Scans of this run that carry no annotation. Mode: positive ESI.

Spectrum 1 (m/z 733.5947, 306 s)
x=733.585 y=1000
x=716.538 y=9
x=716.522 y=39
x=715.552 y=19
x=675.541 y=585
x=673.431 y=12
x=657.539 y=10
x=306.282 y=9
x=282.281 y=79
x=184.073 y=367

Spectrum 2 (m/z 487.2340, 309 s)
x=487.234 y=532
x=445.367 y=78
x=417.160 y=1000
x=361.100 y=70
x=305.036 y=55
x=229.002 y=44
x=210.988 y=58
x=147.022 y=68
x=97.077 y=91
x=88.114 y=65

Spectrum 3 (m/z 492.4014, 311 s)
x=492.405 y=667
x=475.298 y=124
x=419.239 y=62
x=411.086 y=23
x=391.288 y=17
x=363.172 y=101
x=307.115 y=49
x=102.129 y=1000
x=100.113 y=21
x=60.083 y=18

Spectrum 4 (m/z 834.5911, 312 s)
x=834.583 y=1000
x=816.587 y=272
x=776.517 y=56
x=771.514 y=54
x=723.536 y=73
x=701.553 y=49
x=664.471 y=39
x=492.481 y=276
x=236.237 y=57
x=184.076 y=55

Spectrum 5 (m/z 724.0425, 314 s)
x=724.042 y=129
x=665.468 y=640
x=664.463 y=1000
x=541.476 y=411
x=540.471 y=821
x=518.492 y=21
x=500.483 y=28
x=146.981 y=24

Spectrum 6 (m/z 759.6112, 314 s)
x=759.608 y=185
x=701.556 y=1000
x=683.543 y=11
x=184.073 y=233

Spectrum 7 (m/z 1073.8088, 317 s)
x=1073.813 y=804
x=1013.504 y=13
x=822.504 y=24
x=739.518 y=12
x=725.542 y=17
x=724.542 y=60
x=723.540 y=1000
x=664.463 y=187
x=643.331 y=15
x=540.474 y=53

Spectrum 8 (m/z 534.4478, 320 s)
x=534.450 y=1000
x=517.423 y=27
x=517.343 y=67
x=493.223 y=37
x=493.208 y=83
x=439.131 y=32
x=165.099 y=33
x=165.089 y=70
x=106.088 y=141
x=88.113 y=333

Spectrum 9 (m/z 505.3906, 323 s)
x=488.350 y=25
x=487.410 y=99
x=470.386 y=97
x=447.401 y=94
x=427.352 y=23
x=392.296 y=177
x=371.315 y=108
x=149.020 y=55
x=88.113 y=42
x=59.063 y=1000

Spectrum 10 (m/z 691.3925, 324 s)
x=691.392 y=191
x=673.550 y=39
x=186.078 y=145
x=185.076 y=346
x=184.073 y=1000
x=125.000 y=27

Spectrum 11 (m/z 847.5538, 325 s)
x=847.555 y=1000
x=830.527 y=307
x=787.517 y=256
x=785.461 y=44
x=774.544 y=39
x=770.508 y=222
x=711.544 y=48
x=574.254 y=54
x=552.339 y=191
x=219.173 y=84

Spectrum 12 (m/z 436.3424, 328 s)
x=436.341 y=1000
x=419.402 y=36
x=419.384 y=29
x=419.314 y=90
x=391.286 y=623
x=279.162 y=71
x=275.164 y=31
x=167.034 y=100
x=149.023 y=585
x=113.134 y=50

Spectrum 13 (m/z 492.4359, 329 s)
x=475.295 y=119
x=429.373 y=44
x=419.231 y=55
x=391.285 y=24
x=363.171 y=102
x=251.040 y=21
x=149.023 y=24
x=102.129 y=1000
x=101.113 y=18
x=100.112 y=34

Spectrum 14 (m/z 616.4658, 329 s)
x=616.462 y=1000
x=557.391 y=273
x=557.170 y=36
x=557.152 y=20
x=498.152 y=13
x=104.106 y=13

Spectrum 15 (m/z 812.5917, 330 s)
x=812.585 y=252
x=794.570 y=16
x=754.533 y=1000
x=753.493 y=17
x=752.516 y=79
x=693.438 y=30
x=629.390 y=17
x=627.523 y=53
x=502.321 y=15
x=184.072 y=105

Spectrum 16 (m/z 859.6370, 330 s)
x=801.634 y=26
x=777.535 y=30
x=752.511 y=48
x=623.497 y=30
x=469.362 y=88
x=469.328 y=276
x=452.404 y=26
x=413.265 y=1000
x=219.175 y=24
x=59.064 y=36

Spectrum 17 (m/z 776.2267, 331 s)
x=776.232 y=1000
x=741.191 y=130
x=730.539 y=154
x=717.444 y=574
x=593.454 y=623
x=445.120 y=167
x=429.087 y=154
x=371.100 y=287
x=355.071 y=273
x=281.052 y=125

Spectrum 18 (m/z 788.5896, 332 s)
x=788.588 y=302
x=730.536 y=1000
x=599.498 y=13
x=184.073 y=126

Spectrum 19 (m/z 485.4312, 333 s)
x=485.436 y=1000
x=467.356 y=31
x=467.274 y=41
x=157.096 y=18
x=88.112 y=13
x=59.064 y=260

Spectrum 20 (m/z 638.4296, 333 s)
x=638.431 y=1000
x=621.308 y=432
x=565.247 y=72
x=509.184 y=90
x=453.122 y=22
x=335.177 y=20
x=279.116 y=14
x=271.203 y=11
x=223.052 y=11
x=88.114 y=271

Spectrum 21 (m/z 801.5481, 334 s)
x=801.547 y=666
x=798.985 y=28
x=784.522 y=478
x=728.461 y=117
x=672.400 y=26
x=616.335 y=24
x=566.358 y=25
x=220.145 y=18
x=219.174 y=1000
x=203.144 y=82

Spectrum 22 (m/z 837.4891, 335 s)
x=837.500 y=1000
x=779.533 y=182
x=752.513 y=414
x=693.453 y=115
x=652.519 y=90
x=596.473 y=61
x=569.454 y=80
x=430.386 y=55
x=429.364 y=54
x=165.090 y=68

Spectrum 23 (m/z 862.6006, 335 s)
x=862.594 y=596
x=845.559 y=110
x=818.550 y=44
x=804.552 y=1000
x=802.537 y=32
x=775.574 y=46
x=602.521 y=98
x=520.502 y=33
x=516.312 y=42
x=184.076 y=75

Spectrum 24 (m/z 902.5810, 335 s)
x=902.593 y=815
x=885.569 y=45
x=885.545 y=71
x=885.518 y=26
x=801.543 y=61
x=625.566 y=15
x=625.521 y=1000
x=352.361 y=48
x=341.305 y=35
x=118.087 y=21

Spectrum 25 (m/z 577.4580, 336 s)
x=577.456 y=1000
x=559.513 y=32
x=413.257 y=35
x=279.239 y=17
x=187.108 y=9
x=59.064 y=116

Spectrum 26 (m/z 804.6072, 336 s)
x=801.986 y=28
x=787.533 y=416
x=745.467 y=26
x=731.472 y=50
x=414.271 y=25
x=222.183 y=80
x=221.181 y=457
x=220.178 y=1000
x=219.175 y=924
x=184.074 y=428

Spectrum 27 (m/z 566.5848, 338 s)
x=566.581 y=1000
x=531.513 y=148
x=513.481 y=98
x=490.399 y=62
x=489.412 y=55
x=430.385 y=116
x=191.183 y=111
x=88.114 y=505
x=85.028 y=43
x=59.065 y=64

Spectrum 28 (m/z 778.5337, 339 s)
x=778.531 y=1000
x=776.050 y=5
x=719.460 y=176
x=595.469 y=131
x=573.488 y=30
x=146.983 y=15

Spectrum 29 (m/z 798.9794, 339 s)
x=781.537 y=144
x=778.552 y=240
x=739.466 y=140
x=391.303 y=272
x=391.277 y=1000
x=184.076 y=117
x=167.032 y=178
x=149.024 y=560

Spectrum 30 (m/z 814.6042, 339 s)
x=814.597 y=187
x=756.553 y=1000
x=755.459 y=47
x=631.469 y=42
x=184.074 y=114

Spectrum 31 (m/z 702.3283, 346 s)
x=184.073 y=1000

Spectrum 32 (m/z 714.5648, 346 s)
x=714.556 y=220
x=704.577 y=51
x=703.573 y=1000
x=667.477 y=18
x=666.478 y=353
x=573.485 y=40
x=542.491 y=165
x=520.510 y=20
x=184.073 y=312

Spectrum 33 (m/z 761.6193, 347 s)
x=761.625 y=187
x=703.574 y=1000
x=685.561 y=10
x=184.074 y=241

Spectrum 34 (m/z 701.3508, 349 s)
x=684.476 y=340
x=683.555 y=67
x=550.410 y=143
x=549.415 y=70
x=549.392 y=67
x=532.385 y=52
x=416.336 y=50
x=415.331 y=83
x=184.073 y=1000
x=119.086 y=55

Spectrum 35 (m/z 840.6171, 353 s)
x=840.615 y=294
x=782.567 y=1000
x=184.074 y=108

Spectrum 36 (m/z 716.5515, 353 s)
x=716.559 y=1000
x=698.554 y=767
x=575.492 y=57
x=554.515 y=32
x=536.503 y=298
x=520.510 y=34
x=518.492 y=258
x=506.491 y=52
x=264.268 y=166
x=184.073 y=151

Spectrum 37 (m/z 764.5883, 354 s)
x=751.573 y=37
x=706.537 y=132
x=623.502 y=1000
x=579.528 y=18
x=337.274 y=80
x=184.073 y=423

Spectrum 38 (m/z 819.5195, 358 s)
x=732.553 y=1000
x=184.073 y=133

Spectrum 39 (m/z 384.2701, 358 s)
x=384.273 y=1000
x=375.267 y=224
x=367.252 y=71
x=367.229 y=113
x=264.266 y=60
x=262.255 y=60
x=255.126 y=171
x=222.019 y=55
x=162.949 y=213
x=136.932 y=78

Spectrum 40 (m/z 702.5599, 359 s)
x=670.520 y=31
x=667.528 y=94
x=561.489 y=1000
x=306.276 y=11
x=185.079 y=25
x=184.074 y=554
x=123.118 y=20

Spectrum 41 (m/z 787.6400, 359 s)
x=729.592 y=1000
x=728.466 y=50
x=727.602 y=50
x=727.559 y=50
x=604.465 y=45
x=549.466 y=58
x=397.291 y=37
x=185.075 y=84
x=184.074 y=349
x=86.095 y=34

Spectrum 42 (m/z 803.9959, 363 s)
x=786.544 y=12
x=784.578 y=475
x=783.649 y=12
x=783.566 y=1000
x=782.564 y=740
x=413.264 y=20
x=219.175 y=20
x=185.077 y=90
x=184.073 y=740
x=124.999 y=12

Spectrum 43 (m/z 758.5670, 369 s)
x=758.562 y=1000
x=756.147 y=81
x=496.338 y=31
x=185.167 y=20
x=185.063 y=37
x=184.967 y=13
x=184.857 y=33
x=184.072 y=280
x=125.000 y=36
x=86.098 y=16

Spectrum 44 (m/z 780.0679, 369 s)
x=760.570 y=540
x=759.569 y=1000
x=758.567 y=702
x=721.476 y=89
x=597.486 y=63
x=575.504 y=17
x=186.079 y=12
x=185.076 y=57
x=184.073 y=495

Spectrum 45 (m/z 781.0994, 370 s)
x=761.577 y=359
x=760.575 y=1000
x=759.567 y=750
x=758.577 y=442
x=722.476 y=770
x=721.471 y=824
x=598.485 y=548
x=597.482 y=892
x=575.502 y=337
x=184.072 y=621

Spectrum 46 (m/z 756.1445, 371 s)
x=185.072 y=96
x=184.071 y=1000
x=124.997 y=22
x=86.098 y=21

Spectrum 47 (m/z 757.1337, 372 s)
x=755.566 y=46
x=733.562 y=60
x=732.584 y=30
x=575.497 y=40
x=186.084 y=23
x=185.079 y=171
x=184.074 y=1000
x=126.004 y=19

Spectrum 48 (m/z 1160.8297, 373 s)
x=1160.831 y=1000
x=805.548 y=63
x=804.545 y=276
x=783.587 y=61
x=782.558 y=293
x=781.550 y=397
x=780.547 y=693
x=759.566 y=202
x=758.570 y=410
x=184.075 y=72

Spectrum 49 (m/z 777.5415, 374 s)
x=777.542 y=1000
x=758.558 y=23
x=649.409 y=15
x=636.521 y=16
x=592.537 y=125
x=591.530 y=15
x=575.501 y=40
x=502.330 y=100
x=478.322 y=43
x=184.071 y=45

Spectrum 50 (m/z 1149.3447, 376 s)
x=1149.353 y=911
x=808.579 y=1000
x=784.594 y=186
x=781.549 y=542
x=780.555 y=572
x=759.561 y=504
x=758.573 y=870
x=747.561 y=333
x=746.548 y=605
x=184.071 y=259

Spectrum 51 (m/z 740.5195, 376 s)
x=740.520 y=475
x=599.501 y=1000
x=330.279 y=11
x=313.274 y=127
x=203.179 y=12

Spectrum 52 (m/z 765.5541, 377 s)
x=624.504 y=256
x=623.506 y=18
x=580.537 y=1000
x=579.534 y=121

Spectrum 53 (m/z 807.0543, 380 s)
x=807.060 y=355
x=786.584 y=78
x=784.583 y=75
x=748.489 y=142
x=747.491 y=1000
x=624.504 y=118
x=623.497 y=998
x=601.518 y=201
x=184.074 y=511
x=146.982 y=94

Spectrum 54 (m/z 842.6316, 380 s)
x=842.627 y=513
x=784.582 y=1000
x=783.494 y=11
x=184.073 y=138

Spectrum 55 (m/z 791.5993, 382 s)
x=650.520 y=1000
x=649.517 y=76
x=185.076 y=108
x=184.074 y=765

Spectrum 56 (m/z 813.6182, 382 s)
x=813.609 y=1000
x=808.578 y=14
x=784.585 y=17
x=628.538 y=188
x=627.536 y=19
x=342.311 y=9
x=341.308 y=9
x=186.078 y=17
x=185.077 y=34
x=184.073 y=106

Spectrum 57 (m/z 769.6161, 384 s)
x=752.550 y=98
x=628.527 y=14
x=580.536 y=1000
x=579.534 y=174
x=328.293 y=14
x=327.291 y=13
x=185.077 y=11
x=184.074 y=31

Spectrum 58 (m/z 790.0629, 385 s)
x=790.071 y=115
x=784.576 y=27
x=772.566 y=17
x=766.572 y=77
x=731.603 y=77
x=730.483 y=83
x=649.518 y=256
x=606.492 y=22
x=605.549 y=1000
x=184.074 y=79

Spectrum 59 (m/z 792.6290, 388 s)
x=790.052 y=39
x=734.567 y=730
x=651.533 y=325
x=607.555 y=262
x=606.553 y=50
x=605.549 y=29
x=552.342 y=36
x=184.073 y=1000
x=125.000 y=23

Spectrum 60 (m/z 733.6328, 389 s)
x=731.270 y=24
x=715.600 y=56
x=186.078 y=150
x=185.077 y=353
x=184.074 y=1000
x=125.000 y=23

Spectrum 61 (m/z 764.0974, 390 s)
x=756.551 y=17
x=742.575 y=38
x=734.567 y=10
x=705.480 y=119
x=623.502 y=29
x=579.535 y=1000
x=340.286 y=12
x=327.289 y=11
x=184.073 y=26

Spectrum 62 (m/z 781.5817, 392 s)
x=772.580 y=181
x=768.584 y=445
x=761.593 y=595
x=761.562 y=196
x=760.579 y=1000
x=735.573 y=199
x=734.554 y=168
x=722.484 y=265
x=640.535 y=498
x=184.073 y=927

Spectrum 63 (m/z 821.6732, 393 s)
x=810.600 y=62
x=783.565 y=36
x=782.563 y=71
x=763.589 y=1000
x=762.593 y=191
x=762.514 y=58
x=734.565 y=405
x=186.079 y=73
x=185.077 y=181
x=184.073 y=902

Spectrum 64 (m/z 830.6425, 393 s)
x=830.630 y=407
x=813.563 y=646
x=772.616 y=324
x=772.577 y=1000
x=771.470 y=328
x=757.496 y=416
x=743.582 y=388
x=539.328 y=196
x=219.174 y=460
x=184.073 y=687

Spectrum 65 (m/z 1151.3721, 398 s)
x=1151.373 y=204
x=783.589 y=19
x=783.568 y=23
x=782.566 y=1000
x=780.625 y=24
x=761.584 y=70
x=760.583 y=860
x=723.503 y=24
x=723.484 y=29
x=184.076 y=64

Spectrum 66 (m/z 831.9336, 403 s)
x=812.612 y=246
x=811.603 y=813
x=810.600 y=1000
x=786.600 y=126
x=773.513 y=22
x=772.567 y=26
x=744.595 y=22
x=648.562 y=47
x=185.076 y=31
x=184.074 y=414

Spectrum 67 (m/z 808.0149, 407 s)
x=788.606 y=446
x=787.600 y=1000
x=786.594 y=737
x=749.501 y=12
x=625.508 y=10
x=185.076 y=47
x=184.073 y=429
x=124.999 y=11

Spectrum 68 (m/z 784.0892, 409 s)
x=781.639 y=24
x=761.589 y=20
x=760.583 y=24
x=185.077 y=100
x=184.074 y=1000
x=125.000 y=40

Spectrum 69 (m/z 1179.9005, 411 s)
x=812.616 y=22
x=808.568 y=22
x=789.603 y=26
x=787.600 y=570
x=786.595 y=1000
x=774.617 y=19
x=761.568 y=17
x=760.553 y=22
x=742.567 y=29
x=184.073 y=75

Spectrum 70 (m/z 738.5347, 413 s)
x=738.541 y=1000
x=720.527 y=16
x=597.524 y=102
x=580.538 y=16
x=484.280 y=26
x=378.277 y=183
x=361.273 y=301
x=293.286 y=12
x=269.229 y=12
x=203.180 y=13

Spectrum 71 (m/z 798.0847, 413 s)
x=787.604 y=77
x=786.597 y=72
x=768.552 y=38
x=738.521 y=35
x=614.528 y=32
x=391.288 y=26
x=185.077 y=96
x=184.074 y=1000
x=125.002 y=33

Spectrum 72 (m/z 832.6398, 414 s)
x=774.598 y=1000
x=773.563 y=10
x=773.508 y=79
x=745.585 y=188
x=744.585 y=23
x=649.516 y=74
x=604.534 y=24
x=184.073 y=143

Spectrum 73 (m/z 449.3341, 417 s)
x=366.195 y=116
x=350.353 y=152
x=81.073 y=18
x=59.064 y=1000

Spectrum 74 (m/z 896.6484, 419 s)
x=896.658 y=647
x=838.621 y=342
x=837.614 y=33
x=837.590 y=19
x=813.615 y=1000
x=812.613 y=105
x=795.617 y=11
x=185.078 y=14
x=184.074 y=118

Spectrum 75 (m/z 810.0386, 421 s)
x=785.581 y=299
x=784.582 y=462
x=775.518 y=65
x=762.584 y=60
x=759.625 y=76
x=750.500 y=97
x=726.501 y=95
x=651.529 y=64
x=626.515 y=103
x=184.073 y=1000

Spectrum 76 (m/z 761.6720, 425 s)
x=759.202 y=17
x=743.629 y=71
x=186.078 y=136
x=185.077 y=347
x=184.074 y=1000
x=125.001 y=21

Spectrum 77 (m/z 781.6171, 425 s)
x=781.615 y=1000
x=722.543 y=239
x=598.553 y=121

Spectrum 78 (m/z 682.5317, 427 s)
x=682.539 y=1000
x=665.512 y=242
x=647.502 y=267
x=385.273 y=69
x=361.273 y=146
x=337.274 y=448
x=311.232 y=57
x=293.229 y=35
x=287.238 y=19
x=269.228 y=36

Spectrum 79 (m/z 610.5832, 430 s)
x=610.583 y=1000
x=593.506 y=197
x=592.577 y=122
x=575.490 y=985
x=369.349 y=115
x=339.276 y=175
x=338.277 y=183
x=312.266 y=122
x=311.252 y=124
x=59.064 y=125

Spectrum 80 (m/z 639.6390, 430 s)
x=639.643 y=1000
x=622.602 y=24
x=622.312 y=683
x=566.236 y=58
x=552.528 y=34
x=534.535 y=188
x=510.206 y=87
x=510.182 y=33
x=264.265 y=63
x=88.114 y=227

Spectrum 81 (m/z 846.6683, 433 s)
x=788.614 y=1000
x=184.074 y=170

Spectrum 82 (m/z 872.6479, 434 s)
x=872.650 y=1000
x=814.629 y=374
x=813.675 y=6
x=789.617 y=32
x=785.649 y=198
x=184.073 y=170

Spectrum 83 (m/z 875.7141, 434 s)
x=817.633 y=25
x=788.614 y=1000
x=185.075 y=11
x=184.073 y=151

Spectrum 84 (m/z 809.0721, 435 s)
x=784.633 y=109
x=783.636 y=155
x=749.561 y=1000
x=748.567 y=196
x=721.544 y=195
x=625.571 y=594
x=624.566 y=98
x=580.544 y=99
x=580.522 y=108
x=184.074 y=96

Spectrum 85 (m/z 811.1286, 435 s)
x=811.131 y=44
x=809.079 y=25
x=808.640 y=23
x=807.637 y=50
x=793.654 y=48
x=788.620 y=49
x=785.651 y=49
x=751.525 y=23
x=627.533 y=25
x=184.074 y=1000

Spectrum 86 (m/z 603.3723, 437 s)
x=279.121 y=93
x=89.118 y=317
x=88.114 y=1000

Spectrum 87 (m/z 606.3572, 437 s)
x=550.256 y=435
x=494.194 y=250
x=336.181 y=981
x=335.178 y=777
x=280.118 y=897
x=279.115 y=1000
x=272.210 y=525
x=271.206 y=401
x=224.055 y=234
x=223.052 y=432

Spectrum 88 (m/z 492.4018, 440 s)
x=492.401 y=591
x=475.293 y=111
x=419.233 y=95
x=391.282 y=35
x=363.170 y=82
x=307.115 y=21
x=307.101 y=18
x=251.045 y=23
x=102.129 y=1000
x=88.111 y=17

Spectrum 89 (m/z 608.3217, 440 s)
x=608.323 y=1000
x=591.491 y=49
x=573.486 y=194
x=339.288 y=43
x=337.271 y=45
x=337.180 y=34
x=336.182 y=31
x=313.273 y=57
x=281.125 y=39
x=280.117 y=31

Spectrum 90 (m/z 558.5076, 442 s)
x=558.508 y=89
x=541.490 y=28
x=541.398 y=33
x=523.468 y=1000
x=341.307 y=47
x=313.275 y=144
x=285.245 y=108
x=257.218 y=41
x=239.236 y=19
x=95.086 y=15

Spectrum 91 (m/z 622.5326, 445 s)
x=622.539 y=854
x=605.510 y=177
x=604.598 y=65
x=587.502 y=1000
x=339.290 y=60
x=337.273 y=360
x=325.274 y=350
x=323.254 y=48
x=264.267 y=37
x=263.238 y=22

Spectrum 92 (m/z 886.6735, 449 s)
x=886.661 y=630
x=828.683 y=13
x=828.648 y=30
x=827.535 y=18
x=799.664 y=1000
x=781.659 y=13
x=439.269 y=83
x=431.388 y=35
x=403.247 y=21
x=184.073 y=126

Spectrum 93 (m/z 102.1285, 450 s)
x=102.130 y=1000
x=84.086 y=10
x=74.101 y=16
x=72.083 y=8
x=61.070 y=10
x=60.085 y=382
x=60.048 y=510
x=59.901 y=6
x=58.069 y=29
x=57.072 y=14

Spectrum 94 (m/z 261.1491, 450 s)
x=244.118 y=227
x=201.092 y=206
x=160.039 y=598
x=160.000 y=322
x=159.032 y=183
x=141.007 y=509
x=140.965 y=173
x=140.004 y=172
x=99.980 y=340
x=98.976 y=1000

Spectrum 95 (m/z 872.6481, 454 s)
x=872.642 y=808
x=814.784 y=11
x=814.683 y=1000
x=813.678 y=59
x=813.568 y=82
x=812.556 y=11
x=689.564 y=19
x=309.278 y=13
x=185.078 y=16
x=184.073 y=170

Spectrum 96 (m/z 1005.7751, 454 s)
x=1005.763 y=421
x=807.132 y=13
x=615.493 y=1000
x=413.268 y=210

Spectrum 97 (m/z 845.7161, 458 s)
x=845.718 y=191
x=787.666 y=1000
x=184.073 y=172

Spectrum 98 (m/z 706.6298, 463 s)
x=706.631 y=1000
x=689.699 y=14
x=671.631 y=23
x=643.645 y=14
x=591.574 y=22
x=413.275 y=11
x=316.183 y=10
x=184.071 y=33
x=88.114 y=415
x=88.077 y=16

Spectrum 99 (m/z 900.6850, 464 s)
x=900.680 y=1000
x=842.658 y=54
x=841.597 y=20
x=813.681 y=362
x=184.074 y=121

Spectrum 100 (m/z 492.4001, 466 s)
x=492.404 y=642
x=475.294 y=163
x=419.238 y=58
x=409.210 y=30
x=391.283 y=30
x=363.176 y=98
x=307.109 y=52
x=251.046 y=20
x=102.129 y=1000
x=60.085 y=21

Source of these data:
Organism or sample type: Homo sapiens
Material: plasma
Clinical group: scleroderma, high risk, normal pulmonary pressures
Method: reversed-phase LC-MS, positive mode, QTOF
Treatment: peak exercise
Data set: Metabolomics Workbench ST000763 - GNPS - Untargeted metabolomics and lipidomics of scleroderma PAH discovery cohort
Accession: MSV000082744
